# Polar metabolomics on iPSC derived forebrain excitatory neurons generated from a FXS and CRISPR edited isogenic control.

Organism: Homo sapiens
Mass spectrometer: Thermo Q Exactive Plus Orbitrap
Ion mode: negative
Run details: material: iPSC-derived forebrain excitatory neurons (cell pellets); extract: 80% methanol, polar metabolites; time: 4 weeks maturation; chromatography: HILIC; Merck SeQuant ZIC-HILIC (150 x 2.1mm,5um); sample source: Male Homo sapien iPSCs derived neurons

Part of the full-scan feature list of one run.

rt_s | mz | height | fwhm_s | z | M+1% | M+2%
928 | 215.068 | 3.8e4 | 16 | - | - | -
928 | 137.054 | 3.7e4 | 9 | - | - | -
928 | 176.065 | 3.6e4 | 7 | - | - | -
928 | 201.089 | 3.4e4 | 10 | - | - | -
928 | 192.077 | 3.4e4 | 20 | - | - | -
928 | 136.039 | 3.1e4 | 19 | - | - | -
928 | 188.046 | 3.1e4 | 6 | - | - | -
930 | 79.029 | 4.6e4 | 29 | - | - | -
930 | 115.014 | 3.9e4 | 7 | - | - | -
930 | 76.003 | 3.9e4 | 16 | - | - | -
930 | 136.014 | 3.6e4 | 9 | - | - | -
930 | 146.046 | 3.4e4 | 16 | - | - | -
930 | 172.070 | 3.1e4 | 12 | - | - | -
933 | 176.935 | 3.5e4 | 19 | - | - | -
933 | 94.971 | 3.5e4 | 42 | - | - | -
933 | 167.045 | 3.2e4 | 15 | - | - | -
934 | 72.992 | 3.8e4 | 16 | - | - | -
936 | 196.935 | 3.2e4 | 15 | - | - | -
937 | 74.992 | 1.2e5 | 46 | - | - | -
937 | 117.019 | 9.6e4 | 6 | - | - | -
937 | 116.923 | 4.1e4 | 15 | - | - | -
937 | 187.098 | 3.4e4 | 9 | - | - | -
937 | 197.057 | 3.3e4 | 12 | - | - | -
939 | 76.969 | 2.4e5 | 12 | - | - | -
939 | 188.046 | 3.4e4 | 12 | - | - | -
939 | 151.039 | 3.4e4 | 38 | - | - | -
939 | 120.971 | 3.4e4 | 38 | - | - | -
940 | 116.932 | 4.3e4 | 16 | - | - | -
940 | 271.095 | 4.0e4 | 6 | - | - | -
940 | 180.041 | 3.3e4 | 7 | - | - | -
940 | 194.056 | 3.2e4 | 6 | - | - | -
940 | 121.059 | 3.1e4 | 6 | - | - | -
944 | 76.003 | 5.3e4 | 19 | - | - | -
944 | 159.893 | 3.4e4 | 12 | - | - | -
944 | 186.067 | 3.0e4 | 19 | - | - | -
946 | 188.093 | 3.4e4 | 16 | - | - | -
946 | 144.066 | 3.4e4 | 15 | - | - | -
946 | 135.038 | 3.1e4 | 13 | - | - | -
947 | 207.088 | 3.4e4 | 13 | - | - | -
949 | 192.077 | 3.8e4 | 10 | - | - | -
949 | 141.091 | 3.5e4 | 19 | - | - | -
949 | 160.892 | 3.3e4 | 16 | - | - | -
949 | 172.070 | 3.3e4 | 16 | - | - | -
949 | 119.043 | 3.2e4 | 15 | - | - | -
949 | 164.057 | 3.1e4 | 33 | - | - | -
950 | 159.893 | 3.5e4 | 10 | - | - | -
950 | 165.018 | 3.4e4 | 12 | - | - | -
950 | 218.104 | 3.4e4 | 19 | - | - | -
950 | 231.100 | 3.1e4 | 13 | - | - | -
953 | 198.917 | 3.4e4 | 9 | - | - | -
953 | 167.045 | 3.3e4 | 19 | - | - | -
955 | 152.071 | 3.4e4 | 6 | - | - | -
956 | 156.894 | 3.2e4 | 32 | - | - | -
957 | 117.020 | 1.1e5 | 6 | - | - | -
957 | 153.066 | 3.4e4 | 23 | - | - | -
959 | 104.024 | 6.1e4 | 26 | - | - | -
959 | 119.035 | 5.1e4 | 7 | - | - | -
959 | 141.030 | 4.5e4 | 30 | - | - | -
959 | 188.046 | 4.0e4 | 10 | - | - | -
959 | 186.067 | 3.9e4 | 28 | - | - | -
959 | 115.014 | 3.8e4 | 32 | - | - | -
959 | 211.062 | 3.5e4 | 6 | - | - | -
959 | 174.030 | 3.5e4 | 6 | - | - | -
959 | 122.071 | 3.4e4 | 16 | - | - | -
959 | 180.041 | 3.3e4 | 15 | - | - | -
959 | 122.966 | 3.3e4 | 22 | - | - | -
959 | 222.078 | 3.2e4 | 6 | - | - | -
959 | 215.068 | 3.2e4 | 17 | - | - | -
959 | 206.068 | 3.1e4 | 17 | - | - | -
959 | 141.066 | 3.1e4 | 19 | - | - | -
960 | 170.046 | 6.1e4 | 30 | - | - | -
960 | 118.004 | 5.5e4 | 12 | - | - | -
960 | 181.051 | 4.3e4 | 10 | - | - | -
960 | 215.057 | 4.3e4 | 42 | - | - | -
960 | 182.056 | 4.2e4 | 46 | - | - | -
960 | 163.039 | 3.6e4 | 35 | - | - | -
960 | 248.079 | 3.4e4 | 7 | - | - | -
960 | 163.050 | 3.3e4 | 12 | - | - | -
960 | 257.080 | 3.3e4 | 10 | - | - | -
960 | 131.043 | 3.1e4 | 7 | - | - | -
963 | 242.105 | 5.8e4 | 13 | - | - | -
963 | 182.047 | 5.2e4 | 17 | - | - | -
965 | 117.020 | 1.3e5 | 4 | - | - | -
965 | 123.038 | 4.5e4 | 16 | - | - | -
965 | 174.041 | 4.4e4 | 22 | - | - | -
965 | 252.100 | 3.6e4 | 17 | - | - | -
965 | 72.992 | 3.6e4 | 13 | - | - | -
965 | 178.073 | 3.5e4 | 30 | - | - | -
965 | 215.068 | 3.5e4 | 10 | - | - | -
965 | 197.083 | 3.4e4 | 7 | - | - | -
965 | 217.084 | 3.4e4 | 7 | - | - | -
965 | 119.043 | 3.3e4 | 7 | - | - | -
965 | 186.041 | 3.3e4 | 10 | - | - | -
965 | 164.057 | 3.1e4 | 6 | - | - | -
965 | 221.068 | 3.1e4 | 5 | - | - | -
966 | 137.054 | 3.6e4 | 16 | - | - | -
966 | 119.035 | 3.1e4 | 10 | - | - | -
968 | 116.923 | 4.5e4 | 36 | - | - | -
971 | 76.969 | 2.3e5 | 9 | - | - | -
971 | 117.019 | 8.6e4 | 6 | - | - | -
971 | 197.083 | 3.4e4 | 7 | - | - | -
972 | 227.107 | 3.9e4 | 6 | - | - | -
976 | 117.020 | 9.5e4 | 6 | - | - | -
979 | 76.969 | 2.3e5 | 7 | - | - | -
979 | 117.019 | 9.3e4 | 4 | - | - | -
979 | 158.054 | 3.2e4 | 19 | - | - | -
981 | 127.075 | 3.1e4 | 22 | - | - | -
981 | 148.961 | 3.1e4 | 9 | - | - | -
982 | 119.035 | 4.1e4 | 10 | - | - | -
984 | 116.932 | 4.2e4 | 9 | - | - | -
985 | 117.019 | 1.1e5 | 7 | - | - | -
985 | 136.014 | 3.7e4 | 15 | - | - | -
